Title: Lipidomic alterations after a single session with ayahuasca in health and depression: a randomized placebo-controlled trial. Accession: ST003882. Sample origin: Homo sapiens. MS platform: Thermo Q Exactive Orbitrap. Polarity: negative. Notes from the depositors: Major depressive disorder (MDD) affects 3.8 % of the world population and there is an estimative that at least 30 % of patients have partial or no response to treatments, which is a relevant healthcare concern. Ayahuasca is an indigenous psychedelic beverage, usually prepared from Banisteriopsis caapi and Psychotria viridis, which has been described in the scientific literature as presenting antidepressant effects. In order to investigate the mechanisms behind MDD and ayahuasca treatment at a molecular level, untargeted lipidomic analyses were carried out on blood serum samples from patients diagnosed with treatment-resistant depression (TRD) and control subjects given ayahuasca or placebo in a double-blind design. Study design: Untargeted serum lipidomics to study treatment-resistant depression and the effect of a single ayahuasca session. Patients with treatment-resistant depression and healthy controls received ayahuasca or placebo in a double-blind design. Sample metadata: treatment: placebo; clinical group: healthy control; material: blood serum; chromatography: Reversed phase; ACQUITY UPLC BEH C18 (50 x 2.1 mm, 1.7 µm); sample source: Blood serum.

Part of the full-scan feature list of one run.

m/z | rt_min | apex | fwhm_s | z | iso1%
336.8938 | 7.23 | 1.1e5 | 120 | - | -
513.3034 | 7.24 | 8.8e4 | 8 | - | -
290.9061 | 7.24 | 7.8e4 | 10 | - | -
442.8667 | 7.25 | 1.1e5 | 118 | - | -
274.9622 | 7.25 | 7.7e4 | 24 | - | -
255.1240 | 7.25 | 7.7e4 | 15 | - | -
407.2822 | 7.25 | 7.5e4 | 22 | - | -
408.8697 | 7.27 | 9.5e4 | 47 | - | -
145.0870 | 7.27 | 8.8e4 | 82 | - | -
662.3652 | 7.28 | 1.1e5 | 7 | - | -
356.9771 | 7.30 | 8.9e4 | 7 | - | -
572.8053 | 7.30 | 8.5e4 | 15 | - | -
142.0122 | 7.30 | 7.9e4 | 14 | - | -
393.9047 | 7.31 | 1.1e5 | 23 | - | -
175.0976 | 7.31 | 9.9e4 | 46 | - | -
190.8947 | 7.33 | 1.4e5 | 49 | - | -
146.9719 | 7.33 | 1.1e5 | 10 | - | -
229.0447 | 7.33 | 9.3e4 | 39 | - | -
169.0171 | 7.33 | 8.5e4 | 8 | - | -
345.1556 | 7.33 | 8.2e4 | 26 | - | -
146.9185 | 7.33 | 7.6e4 | 72 | - | -
364.9281 | 7.33 | 7.6e4 | 13 | - | -
311.2958 | 7.34 | 9.2e4 | 14 | - | -
331.1765 | 7.34 | 7.4e4 | 7 | - | -
479.3231 | 7.36 | 8.5e4 | 11 | - | -
378.9849 | 7.36 | 8.2e4 | 13 | - | -
550.8402 | 7.38 | 7.9e4 | 4 | - | -
508.3566 | 7.38 | 7.3e4 | 16 | - | -
279.9185 | 7.39 | 1.3e5 | 4 | - | -
216.9169 | 7.39 | 1.2e5 | 44 | - | -
209.0044 | 7.39 | 7.5e4 | 16 | - | -
111.0201 | 7.39 | 7.3e4 | 8 | - | -
539.3452 | 7.40 | 9.2e4 | 6 | - | -
490.8731 | 7.41 | 8.0e4 | 24 | - | -
249.1496 | 7.41 | 7.3e4 | 13 | - | -
465.2729 | 7.43 | 1.8e5 | 13 | - | -
510.3288 | 7.43 | 1.4e5 | 9 | - | -
673.4321 | 7.43 | 1.3e5 | 7 | - | -
118.0412 | 7.43 | 1.2e5 | 38 | - | -
327.2542 | 7.43 | 8.3e4 | 26 | - | -
520.2814 | 7.44 | 4.5e5 | 7 | - | -
134.8651 | 7.44 | 2.8e5 | 63 | - | -
541.3232 | 7.44 | 2.2e5 | 11 | - | -
259.1553 | 7.44 | 1.1e5 | 14 | - | -
435.8614 | 7.44 | 9.9e4 | 49 | - | -
259.1190 | 7.44 | 8.7e4 | 15 | - | -
225.1133 | 7.44 | 7.8e4 | 19 | - | -
141.0630 | 7.44 | 7.7e4 | 7 | - | -
245.1032 | 7.44 | 7.4e4 | 26 | - | -
534.8208 | 7.44 | 7.3e4 | 12 | - | -
619.3007 | 7.45 | 1.9e5 | 9 | 1 | 39
125.9002 | 7.45 | 1.8e5 | 7 | - | -
445.2580 | 7.45 | 1.6e5 | 10 | - | -
417.0907 | 7.45 | 1.4e5 | 7 | - | -
421.3000 | 7.45 | 1.2e5 | 6 | - | -
531.2840 | 7.45 | 1.0e5 | 12 | - | -
123.0564 | 7.45 | 7.8e4 | 19 | - | -
287.0447 | 7.45 | 7.3e4 | 23 | - | -
417.5471 | 7.46 | 1.3e5 | 7 | - | -
187.1340 | 7.46 | 1.1e5 | 41 | - | -
113.0245 | 7.46 | 9.2e4 | 9 | - | -
521.2783 | 7.46 | 9.2e4 | 10 | - | -
234.9758 | 7.46 | 8.8e4 | 15 | - | -
173.0455 | 7.46 | 8.8e4 | 20 | - | -
115.9207 | 7.47 | 2.9e5 | 11 | - | -
515.3003 | 7.47 | 1.1e5 | 5 | - | -
243.1602 | 7.47 | 9.3e4 | 67 | - | -
400.3068 | 7.47 | 8.9e4 | 5 | - | -
452.0728 | 7.47 | 8.9e4 | 10 | - | -
270.2523 | 7.47 | 8.7e4 | 26 | - | -
197.1183 | 7.47 | 8.1e4 | 6 | - | -
618.2988 | 7.49 | 4.3e5 | 8 | - | -
420.2971 | 7.49 | 4.3e5 | 7 | - | -
591.2804 | 7.49 | 3.4e5 | 7 | 1 | 40
141.0112 | 7.49 | 3.0e5 | 27 | - | -
252.9788 | 7.49 | 2.1e5 | 23 | - | -
639.2646 | 7.49 | 1.1e5 | 8 | - | -
185.0278 | 7.49 | 8.3e4 | 4 | - | -
104.3321 | 7.49 | 8.3e4 | 6 | - | -
614.9842 | 7.49 | 8.1e4 | 7 | - | -
425.0541 | 7.49 | 7.7e4 | 4 | - | -
305.1607 | 7.49 | 7.6e4 | 8 | - | -
131.0614 | 7.49 | 7.5e4 | 23 | - | -
132.8679 | 7.50 | 3.9e5 | 215 | - | -
513.3027 | 7.50 | 2.4e5 | 7 | - | -
689.5576 | 7.50 | 2.2e5 | 6 | 1 | 47
542.3208 | 7.50 | 1.3e5 | 9 | - | -
233.9786 | 7.50 | 8.7e4 | 65 | - | -
320.9971 | 7.50 | 7.6e4 | 5 | - | -
467.2863 | 7.51 | 1.2e5 | 7 | - | -
227.1291 | 7.51 | 1.0e5 | 90 | - | -
155.1078 | 7.51 | 9.4e4 | 124 | - | -
276.9431 | 7.51 | 9.3e4 | 36 | - | -
257.1032 | 7.51 | 9.2e4 | 99 | - | -
169.0170 | 7.51 | 7.8e4 | 12 | - | -
441.0183 | 7.52 | 9.7e4 | 13 | - | -
171.0664 | 7.52 | 9.3e4 | 10 | - | -
127.0764 | 7.52 | 8.1e4 | 12 | - | -
255.9605 | 7.54 | 8.0e4 | 11 | - | -
194.9280 | 7.54 | 7.8e4 | 6 | - | -
406.9362 | 7.55 | 9.6e4 | 12 | 3 | 96
183.0047 | 7.55 | 8.5e4 | 23 | - | -
301.0108 | 7.55 | 8.2e4 | 15 | - | -
476.9845 | 7.57 | 9.8e4 | 9 | - | -
118.0411 | 7.57 | 9.7e4 | 28 | - | -
286.9508 | 7.57 | 7.6e4 | 7 | - | -
141.0118 | 7.59 | 2.6e5 | 17 | - | -
226.1450 | 7.59 | 8.0e4 | 16 | - | -
111.0201 | 7.59 | 7.5e4 | 10 | - | -
336.8940 | 7.59 | 7.4e4 | 22 | - | -
216.9890 | 7.60 | 9.6e4 | 9 | - | -
331.1765 | 7.60 | 7.5e4 | 10 | - | -
654.8082 | 7.61 | 7.5e4 | 14 | - | -
178.0954 | 7.62 | 1.2e5 | 6 | - | -
153.0921 | 7.62 | 8.6e4 | 12 | - | -
659.5501 | 7.62 | 8.5e4 | 16 | - | -
378.9854 | 7.62 | 8.3e4 | 7 | - | -
146.9721 | 7.63 | 1.2e5 | 22 | - | -
159.1027 | 7.63 | 1.2e5 | 68 | - | -
355.9780 | 7.65 | 3.8e5 | 146 | - | -
140.9735 | 7.65 | 9.7e4 | 11 | - | -
300.2627 | 7.65 | 7.9e4 | 38 | - | -
142.0121 | 7.65 | 7.5e4 | 16 | - | -
365.8888 | 7.66 | 1.0e5 | 33 | - | -
216.9189 | 7.66 | 9.0e4 | 20 | - | -
125.9002 | 7.67 | 1.2e5 | 11 | - | -
394.9811 | 7.67 | 8.8e4 | 20 | - | -
141.0114 | 7.68 | 2.5e5 | 16 | - | -
512.8381 | 7.68 | 9.4e4 | 23 | - | -
433.9554 | 7.68 | 9.0e4 | 26 | - | -
290.9061 | 7.68 | 7.8e4 | 14 | - | -
230.0282 | 7.68 | 7.6e4 | 10 | - | -
231.0874 | 7.70 | 8.5e4 | 24 | - | -
508.8132 | 7.70 | 7.9e4 | 14 | - | -
127.0765 | 7.70 | 7.5e4 | 15 | - | -
467.2864 | 7.72 | 1.4e5 | 7 | - | -
534.8211 | 7.72 | 7.4e4 | 10 | - | -
357.1921 | 7.73 | 9.5e4 | 17 | - | -
333.1556 | 7.73 | 8.3e4 | 13 | - | -
347.8783 | 7.75 | 8.0e4 | 21 | - | -
116.0798 | 7.75 | 7.5e4 | 9 | - | -
448.8468 | 7.75 | 7.3e4 | 8 | - | -
805.4403 | 7.77 | 1.4e5 | 7 | 1 | 54
141.0626 | 7.77 | 1.1e5 | 13 | - | -
415.2339 | 7.77 | 7.6e4 | 5 | - | -
431.2282 | 7.77 | 7.5e4 | 9 | - | -
378.0591 | 7.78 | 8.5e4 | 12 | - | -
356.9771 | 7.79 | 8.0e4 | 16 | - | -
341.1963 | 7.81 | 9.4e4 | 15 | - | -
469.8854 | 7.82 | 1.1e5 | 24 | - | -
293.9454 | 7.82 | 8.6e4 | 8 | - | -
319.0339 | 7.82 | 8.2e4 | 33 | - | -
129.0194 | 7.83 | 1.1e5 | 44 | - | -
442.8664 | 7.83 | 1.0e5 | 19 | - | -
165.0408 | 7.83 | 9.5e4 | 14 | - | -
396.1461 | 7.86 | 7.7e4 | 17 | - | -
202.0295 | 7.87 | 1.8e5 | 12 | - | -
465.3522 | 7.87 | 1.4e5 | 10 | - | -
280.2364 | 7.87 | 1.1e5 | 43 | - | -
580.3625 | 7.88 | 2.6e5 | 16 | 1 | 32
465.5702 | 7.88 | 1.0e5 | 8 | - | -
356.9766 | 7.88 | 9.5e4 | 5 | - | -
234.9758 | 7.88 | 8.9e4 | 25 | - | -
279.9180 | 7.89 | 9.6e4 | 19 | - | -
315.1812 | 7.89 | 9.3e4 | 8 | - | -
572.8049 | 7.91 | 1.2e5 | 33 | - | -
318.9953 | 7.91 | 9.4e4 | 33 | - | -
372.8657 | 7.91 | 8.6e4 | 22 | - | -
217.0866 | 7.91 | 8.2e4 | 8 | - | -
433.2445 | 7.91 | 7.7e4 | 5 | - | -
389.1819 | 7.91 | 7.3e4 | 10 | - | -
209.0044 | 7.92 | 9.5e4 | 30 | - | -
169.0170 | 7.92 | 9.5e4 | 9 | - | -
376.8915 | 7.92 | 8.2e4 | 17 | - | -
685.6007 | 7.92 | 7.3e4 | 9 | - | -
172.1424 | 7.93 | 2.2e5 | 8 | - | -
599.2157 | 7.93 | 8.7e4 | 9 | - | -
375.2027 | 7.93 | 8.7e4 | 33 | - | -
313.2387 | 7.93 | 8.6e4 | 8 | - | -
365.0319 | 7.94 | 9.8e4 | 13 | - | -
357.1922 | 7.96 | 1.2e5 | 4 | - | -
625.2378 | 7.96 | 1.0e5 | 12 | - | -
465.0484 | 7.96 | 9.6e4 | 4 | - | -
178.1238 | 7.96 | 8.7e4 | 29 | - | -
141.0610 | 7.97 | 1.4e5 | 22 | - | -
287.0449 | 7.97 | 1.1e5 | 4 | - | -
588.3065 | 7.97 | 8.4e4 | 5 | - | -
333.1557 | 7.97 | 7.9e4 | 9 | - | -
431.2286 | 7.97 | 7.8e4 | 7 | - | -
490.8724 | 7.97 | 7.4e4 | 10 | - | -
789.4447 | 7.98 | 1.5e5 | 4 | - | -
257.1396 | 7.98 | 1.2e5 | 24 | - | -
361.1871 | 7.98 | 1.2e5 | 22 | - | -
512.8382 | 7.98 | 9.2e4 | 10 | - | -
466.2658 | 7.98 | 8.3e4 | 11 | - | -
126.9872 | 7.99 | 1.1e5 | 9 | - | -
298.2469 | 7.99 | 8.4e4 | 26 | - | -
412.8960 | 8.01 | 1.4e5 | 24 | - | -
381.0335 | 8.01 | 1.1e5 | 25 | - | -
640.2655 | 8.01 | 1.1e5 | 5 | - | -
